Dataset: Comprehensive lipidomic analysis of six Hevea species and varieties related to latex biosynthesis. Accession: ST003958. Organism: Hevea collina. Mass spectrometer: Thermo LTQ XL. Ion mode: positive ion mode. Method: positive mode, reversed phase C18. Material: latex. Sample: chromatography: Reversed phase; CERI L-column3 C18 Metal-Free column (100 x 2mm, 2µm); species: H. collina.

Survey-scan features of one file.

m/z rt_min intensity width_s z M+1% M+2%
299.1 11.00 6.0e3 16 - - -
790.4 11.00 5.3e3 74 - - -
702.5 11.00 4.0e3 5 - - -
596.2 11.04 3.6e3 13 - - -
703.5 11.04 2.6e3 5 - - -
341.1 11.13 5.9e3 21 - - -
209.1 11.13 2.8e3 22 - - -
453.3 11.21 5.0e3 10 - - -
762.3 11.21 2.5e3 10 - - -
283.3 11.23 2.2e3 7 - - -
225.0 11.24 2.9e3 21 - - -
791.3 11.27 2.2e3 6 - - -
487.3 11.28 4.7e3 63 - - -
1146.6 11.28 3.0e3 41 - - -
716.2 11.31 3.1e3 15 - - -
349.2 11.31 3.0e3 24 - - -
297.1 11.35 2.8e3 19 - - -
415.1 11.40 3.0e3 22 - - -
445.1 11.41 3.2e3 10 - - -
497.2 11.42 4.8e3 19 - - -
249.1 11.42 2.9e3 17 - - -
203.2 11.42 2.2e3 19 - - -
1303.3 11.42 2.1e3 10 - - -
519.2 11.46 3.1e3 63 - - -
1259.6 11.54 6.8e3 20 - - -
341.1 11.54 6.0e3 19 - - -
523.3 11.54 5.0e3 8 - - -
309.3 11.54 4.0e3 12 - - -
219.2 11.59 3.0e3 21 - - -
283.2 11.61 2.3e3 16 - - -
282.3 11.63 4.8e3 8 - - -
281.1 11.65 5.1e3 109 - - -
209.0 11.65 2.8e3 4 - - -
1129.9 11.67 5.7e3 67 - - -
519.2 11.68 2.8e3 14 - - -
297.1 11.68 2.7e3 3 - - -
1260.6 11.69 3.9e3 13 - - -
401.1 11.70 5.7e3 3 - - -
225.0 11.70 3.7e3 6 - - -
790.4 11.70 3.7e3 36 - - -
415.1 11.70 3.6e3 19 - - -
445.1 11.70 2.6e3 11 - - -
221.1 11.72 3.0e3 16 - - -
309.3 11.73 6.1e3 10 - - -
341.1 11.73 5.5e3 4 - - -
532.4 11.73 4.1e3 90 - - -
331.2 11.73 3.7e3 45 - - -
297.1 11.76 3.2e3 24 - - -
1146.6 11.76 2.2e3 6 - - -
203.1 11.77 1.8e3 8 - - -
299.1 11.78 6.4e3 110 - - -
283.3 11.78 3.8e3 23 - - -
311.3 11.78 2.4e3 10 - - -
767.3 11.78 2.0e3 11 - - -
323.3 11.82 2.3e3 10 - - -
596.2 11.82 2.1e3 12 - - -
745.3 11.85 3.4e3 70 - - -
309.3 11.88 6.5e3 26 - - -
497.2 11.88 5.5e3 33 - - -
341.1 11.90 5.8e3 10 - - -
359.0 11.92 5.6e3 109 - - -
716.2 11.93 5.1e3 40 - - -
221.1 11.94 2.9e3 13 - - -
504.2 11.94 2.5e3 13 - - -
225.0 11.94 2.2e3 12 - - -
219.2 11.97 3.2e3 16 - - -
791.3 11.97 2.1e3 10 - - -
209.1 11.98 3.2e3 23 - - -
737.2 11.98 2.6e3 8 - - -
762.3 11.99 2.8e3 7 - - -
249.1 11.99 2.4e3 9 - - -
554.6 12.02 3.5e3 18 - - -
687.2 12.02 3.1e3 14 - - -
1146.6 12.05 2.4e3 14 - - -
791.2 12.10 2.5e3 6 - - -
203.2 12.11 2.4e3 18 - - -
745.3 12.13 3.9e3 14 - - -
1012.5 12.13 2.3e3 6 - - -
341.1 12.15 6.0e3 10 - - -
506.5 12.15 2.0e3 5 - - -
281.1 12.16 4.1e3 88 - - -
356.1 12.16 2.9e3 9 - - -
209.1 12.17 3.2e3 18 - - -
221.1 12.17 2.9e3 18 - - -
349.2 12.19 2.8e3 7 - - -
225.0 12.20 2.1e3 6 - - -
415.0 12.21 6.5e3 6 - - -
341.1 12.21 5.8e3 9 - - -
687.2 12.21 3.2e3 5 - - -
1011.5 12.22 6.4e3 29 - - -
497.2 12.25 3.6e3 7 - - -
1010.9 12.26 4.2e3 13 - - -
519.2 12.26 3.1e3 6 - - -
219.2 12.27 3.8e3 12 - - -
790.4 12.27 3.5e3 17 - - -
368.4 12.27 3.0e3 13 - - -
519.2 12.27 2.9e3 21 - - -
767.3 12.27 2.1e3 6 - - -
489.1 12.27 2.0e3 9 - - -
249.1 12.29 3.3e3 17 - - -
485.4 12.32 3.6e3 30 - - -
430.1 12.33 2.5e3 13 - - -
357.1 12.33 2.4e3 10 - - -
762.3 12.36 3.0e3 11 - - -
639.2 12.36 2.9e3 17 - - -
497.2 12.39 4.1e3 49 - - -
341.1 12.40 6.1e3 8 - - -
580.6 12.40 4.1e3 25 - - -
687.2 12.40 4.0e3 86 - - -
415.1 12.42 3.6e3 29 - - -
219.2 12.42 3.5e3 22 - - -
203.1 12.42 2.6e3 12 - - -
209.1 12.43 2.7e3 12 - - -
1134.5 12.44 3.1e3 16 - - -
1146.6 12.47 2.8e3 40 - - -
297.1 12.51 3.0e3 23 - - -
225.0 12.54 3.3e3 8 - - -
416.0 12.54 2.9e3 9 - - -
1260.6 12.54 1.9e3 10 - - -
429.1 12.55 6.4e3 52 - - -
445.1 12.55 3.7e3 46 - - -
519.2 12.56 2.7e3 9 - - -
1135.0 12.57 4.0e3 24 - - -
221.1 12.57 3.9e3 49 - - -
639.2 12.57 2.2e3 3 - - -
281.1 12.63 4.3e3 78 - - -
487.3 12.63 3.1e3 12 - - -
349.2 12.63 2.8e3 15 - - -
359.0 12.66 5.6e3 33 - - -
356.1 12.66 4.2e3 18 - - -
209.1 12.66 3.3e3 30 - - -
762.3 12.66 2.5e3 31 - - -
297.1 12.69 3.9e3 19 - - -
1106.7 12.70 3.9e3 157 - - -
519.2 12.70 2.6e3 7 - - -
430.1 12.75 2.5e3 15 - - -
406.3 12.76 2.7e3 20 - - -
639.2 12.76 2.5e3 13 - - -
341.1 12.77 5.4e3 3 - - -
1129.9 12.79 5.9e3 142 - - -
203.1 12.79 2.3e3 3 - - -
745.3 12.80 2.2e3 16 - - -
737.2 12.81 3.7e3 88 - - -
310.3 12.81 3.3e3 6 - - -
791.2 12.83 3.7e3 51 - - -
1181.1 12.84 2.3e3 7 - - -
534.6 12.88 4.5e3 22 - - -
219.2 12.96 3.9e3 23 - - -
203.1 12.96 3.3e3 28 - - -
745.3 12.96 3.1e3 39 - - -
595.2 13.07 5.6e3 120 1 36 -
356.1 13.07 2.2e3 5 - - -
1163.6 13.07 2.0e3 11 - - -
751.6 13.12 3.5e3 12 - - -
560.6 13.13 3.6e3 23 - - -
582.6 13.16 2.6e3 11 - - -
865.2 13.17 4.8e3 22 1 81 -
221.1 13.17 3.8e3 23 - - -
483.4 13.17 3.0e3 24 - - -
519.2 13.17 2.8e3 24 - - -
653.5 13.17 2.6e3 12 - - -
738.1 13.19 1.8e3 10 - - -
225.0 13.22 3.3e3 27 - - -
693.5 13.25 5.8e3 14 1 59 -
688.5 13.25 3.3e3 9 - - -
716.5 13.26 6.1e3 16 1 41 -
416.0 13.26 2.2e3 15 - - -
299.1 13.29 6.6e3 26 - - -
223.1 13.34 6.4e3 38 - - -
503.1 13.35 4.6e3 61 - - -
532.4 13.35 3.5e3 35 - - -
427.1 13.41 2.1e3 8 - - -
341.1 13.43 7.0e3 15 - - -
762.3 13.43 3.5e3 27 - - -
414.3 13.43 3.5e3 14 - - -
281.1 13.46 4.0e3 29 - - -
751.6 13.49 6.0e3 12 - - -
791.2 13.49 4.2e3 52 - - -
519.2 13.49 3.3e3 26 - - -
639.2 13.50 2.4e3 9 - - -
560.6 13.50 2.2e3 9 - - -
792.2 13.55 3.6e3 39 - - -
415.0 13.58 6.2e3 95 - - -
823.6 13.62 5.9e3 9 - - -
393.3 13.62 3.8e3 12 - - -
221.1 13.62 3.6e3 30 - - -
596.2 13.62 2.1e3 11 - - -
299.1 13.63 5.0e3 10 - - -
313.3 13.65 2.5e3 20 - - -
401.1 13.66 4.2e3 28 - - -
209.1 13.67 6.5e3 9 - - -
223.1 13.67 6.2e3 18 - - -
225.0 13.67 3.2e3 51 - - -
341.1 13.69 6.3e3 8 - - -
497.2 13.69 4.4e3 70 - - -
739.5 13.70 7.2e3 5 1 59 -
979.7 13.70 4.8e3 10 - - -
219.9 13.70 1.3e3 7 - - -
745.3 13.71 3.3e3 20 - - -
487.3 13.73 3.0e3 4 - - -
519.2 13.73 2.9e3 19 - - -
483.4 13.74 2.3e3 8 - - -
950.6 13.75 5.5e3 14 1 84 -
700.5 13.75 2.6e3 8 - - -
883.3 13.75 2.4e3 6 - - -
281.1 13.77 4.0e3 13 - - -
677.5 13.77 3.2e3 14 - - -
504.1 13.77 2.3e3 14 - - -
341.1 13.78 6.4e3 5 - - -
297.1 13.78 4.1e3 84 - - -
219.2 13.79 4.4e3 46 - - -
532.3 13.79 3.4e3 9 - - -
762.3 13.83 3.7e3 34 - - -
1106.6 13.91 3.5e3 37 - - -
219.2 13.93 3.4e3 8 - - -
356.0 13.93 2.6e3 22 - - -
341.1 13.97 6.8e3 23 - - -
281.0 13.97 4.9e3 195 - - -
487.3 14.01 2.7e3 7 - - -
430.1 14.01 2.3e3 14 - - -
1002.7 14.03 3.1e3 9 - - -
503.1 14.09 6.1e3 415 - - -
638.4 14.09 4.4e3 11 - - -
466.5 14.09 4.0e3 9 - - -
1181.1 14.12 2.4e3 15 - - -
1129.9 14.20 6.0e3 203 - - -
221.1 14.20 4.3e3 37 - - -
299.1 14.21 6.6e3 114 - - -
312.3 14.21 2.0e3 9 - - -
761.5 14.22 3.5e3 7 - - -
341.1 14.24 5.4e3 6 - - -
519.2 14.24 2.6e3 12 - - -
960.8 14.25 3.0e3 5 - - -
349.2 14.25 2.4e3 5 - - -
532.4 14.27 3.7e3 128 - - -
219.2 14.27 3.5e3 39 - - -
331.2 14.27 2.3e3 21 - - -
209.1 14.28 4.2e3 22 - - -
698.2 14.29 5.5e3 190 - - -
639.2 14.29 3.2e3 53 - - -
489.1 14.31 1.7e3 25 - - -
338.3 14.32 6.0e3 19 - - -
204.1 14.44 4.6e3 15 - - -
737.2 14.44 3.8e3 158 1 53 -
1146.6 14.44 3.1e3 79 - - -
487.3 14.44 2.4e3 26 - - -
1016.7 14.44 2.1e3 23 - - -
745.3 14.51 4.0e3 42 - - -
656.4 14.51 3.7e3 14 - - -
203.1 14.51 3.1e3 80 - - -
687.2 14.57 3.5e3 60 - - -
209.1 14.57 2.9e3 13 - - -
225.0 14.63 2.9e3 98 - - -
519.2 14.66 3.8e3 34 - - -
349.2 14.66 2.2e3 15 - - -
441.3 14.69 3.4e3 47 - - -
717.2 14.69 2.3e3 38 - - -
238.2 14.69 1.3e3 16 - - -
1003.3 14.70 3.3e3 19 - - -
554.4 14.75 4.8e3 7 - - -
313.3 14.75 3.4e3 43 - - -
401.1 14.80 3.5e3 121 - - -
340.3 14.80 3.2e3 12 - - -
231.2 14.80 3.1e3 36 - - -
745.3 14.80 3.0e3 42 - - -
223.1 14.93 6.5e3 68 - - -
368.4 14.93 6.5e3 16 - - -
209.1 14.93 3.3e3 28 - - -
297.1 14.93 3.3e3 80 - - -
315.3 15.00 2.9e3 66 - - -
519.2 15.07 5.0e3 27 - - -
687.2 15.10 3.2e3 23 - - -
249.1 15.11 2.2e3 21 - - -
341.1 15.13 6.8e3 4 - - -
415.1 15.13 4.4e3 9 - - -
313.3 15.14 4.0e3 41 - - -
424.3 15.20 5.0e3 9 - - -
807.2 15.20 3.5e3 83 - - -
357.1 15.20 2.5e3 30 - - -
765.6 15.25 7.0e3 13 - - -
488.4 15.25 2.6e3 24 - - -
738.2 15.25 2.2e3 24 - - -
489.1 15.25 1.9e3 27 - - -
822.5 15.29 3.5e3 16 - - -
801.6 15.36 6.9e3 13 - - -
356.1 15.41 2.9e3 32 - - -
209.1 15.44 3.3e3 111 - - -
851.6 15.52 3.7e3 10 - - -
519.2 15.55 3.4e3 48 - - -
341.1 15.57 6.3e3 28 - - -
888.5 15.57 4.2e3 9 - - -
871.5 15.57 4.1e3 12 - - -
710.5 15.60 3.7e3 11 - - -
647.4 15.60 3.7e3 11 - - -
670.5 15.63 3.5e3 12 - - -
884.3 15.63 2.9e3 19 - - -
349.2 15.63 2.1e3 33 - - -
698.5 15.66 6.1e3 10 1 61 -
519.4 15.66 5.9e3 9 1 43 -
1260.6 15.66 2.8e3 19 - - -
341.1 15.68 5.9e3 21 - - -
1003.3 15.68 3.1e3 45 - - -
283.3 15.79 3.8e3 15 - - -
545.4 15.86 5.9e3 10 - - -
639.2 15.86 2.7e3 30 - - -
487.3 15.86 2.7e3 16 - - -
640.6 15.91 7.4e3 17 1 49 -
519.2 15.91 4.2e3 51 - - -
807.2 15.91 3.9e3 38 - - -
331.2 15.91 2.6e3 15 - - -
299.1 15.95 6.8e3 101 - - -
745.3 15.95 3.5e3 32 - - -
744.6 15.98 3.0e3 6 - - -
429.1 15.99 7.1e3 129 - - -
416.0 15.99 2.1e3 14 - - -
297.1 16.01 3.7e3 20 - - -
219.2 16.02 3.6e3 14 - - -
446.1 16.02 2.3e3 12 - - -
356.1 16.07 2.6e3 26 - - -
1003.3 16.14 3.0e3 16 - - -
331.2 16.18 2.8e3 20 - - -
808.2 16.19 2.6e3 22 - - -
249.1 16.19 2.4e3 17 - - -
1258.6 16.20 6.2e3 171 - - -
841.5 16.24 5.1e3 13 1 55 -
858.5 16.24 3.7e3 8 - - -
870.7 16.24 2.8e3 7 - - -
707.4 16.25 5.7e3 9 1 46 -
281.1 16.25 4.5e3 148 - - -
430.1 16.25 2.4e3 8 - - -
313.4 16.28 2.0e3 8 - - -
225.0 16.28 1.9e3 8 - - -
886.5 16.29 4.3e3 11 1 76 -
716.2 16.30 6.7e3 88 - - -
219.2 16.30 4.1e3 25 - - -
762.3 16.32 4.6e3 205 - - -
736.5 16.33 5.5e3 15 1 59 -
687.2 16.35 3.2e3 81 - - -
1003.3 16.35 2.7e3 36 - - -
1155.7 16.36 5.7e3 4 - - -
679.4 16.37 3.8e3 10 - - -
725.5 16.37 2.8e3 5 - - -
252.9 16.37 1.4e3 7 - - -
649.4 16.39 2.1e3 7 - - -
810.6 16.40 5.7e3 13 1 57 -
327.2 16.40 4.9e3 7 - - -
519.2 16.40 3.0e3 31 - - -
696.5 16.40 2.7e3 11 - - -
1182.8 16.41 5.9e3 9 1 89 -
815.5 16.41 5.6e3 13 1 43 -
751.6 16.41 4.2e3 31 - - -
401.1 16.41 3.1e3 12 - - -
701.5 16.41 3.1e3 10 - - -
573.5 16.41 2.5e3 8 - - -
203.1 16.42 2.8e3 72 - - -
430.1 16.46 3.2e3 11 - - -
341.1 16.47 6.5e3 39 - - -
231.1 16.47 2.3e3 18 - - -
531.4 16.53 5.4e3 19 - - -
401.1 16.53 4.0e3 12 - - -
519.2 16.60 5.4e3 64 - - -
516.4 16.72 6.7e3 14 - - -
219.2 16.72 3.6e3 19 - - -
331.2 16.72 3.1e3 82 - - -
249.1 16.72 2.9e3 28 - - -
639.2 16.72 2.8e3 75 - - -
808.2 16.79 2.8e3 25 - - -
223.1 16.84 5.9e3 224 - - -
719.5 16.84 4.4e3 18 - - -
487.3 16.84 2.9e3 41 - - -
662.5 16.94 5.7e3 15 - - -
368.4 16.94 5.2e3 38 - - -
532.4 16.97 3.5e3 133 - - -
600.5 16.97 2.9e3 22 - - -
225.0 16.97 2.8e3 72 - - -
726.5 17.09 5.2e3 13 - - -
713.2 17.09 1.8e3 25 - - -
445.1 17.16 5.5e3 39 - - -
297.1 17.16 3.3e3 123 - - -
341.1 17.23 6.2e3 29 - - -
497.2 17.23 5.3e3 66 - - -
504.1 17.23 2.2e3 28 - - -
812.6 17.30 4.0e3 23 - - -
817.5 17.30 3.5e3 18 - - -
687.2 17.30 2.8e3 27 - - -
249.1 17.30 2.1e3 17 - - -
667.5 17.37 2.4e3 11 - - -
221.1 17.42 3.9e3 78 - - -
1004.3 17.42 2.3e3 30 - - -
623.4 17.48 5.9e3 13 1 49 -
1146.6 17.48 2.0e3 36 - - -
401.1 17.51 4.2e3 59 - - -
1172.7 17.54 2.8e3 7 - - -
504.1 17.54 1.9e3 19 - - -
341.1 17.58 5.3e3 7 - - -
209.1 17.58 4.0e3 66 - - -
372.1 17.58 2.9e3 21 - - -
575.5 17.59 5.3e3 32 - - -
219.2 17.59 3.9e3 39 - - -
281.1 17.60 3.8e3 60 - - -
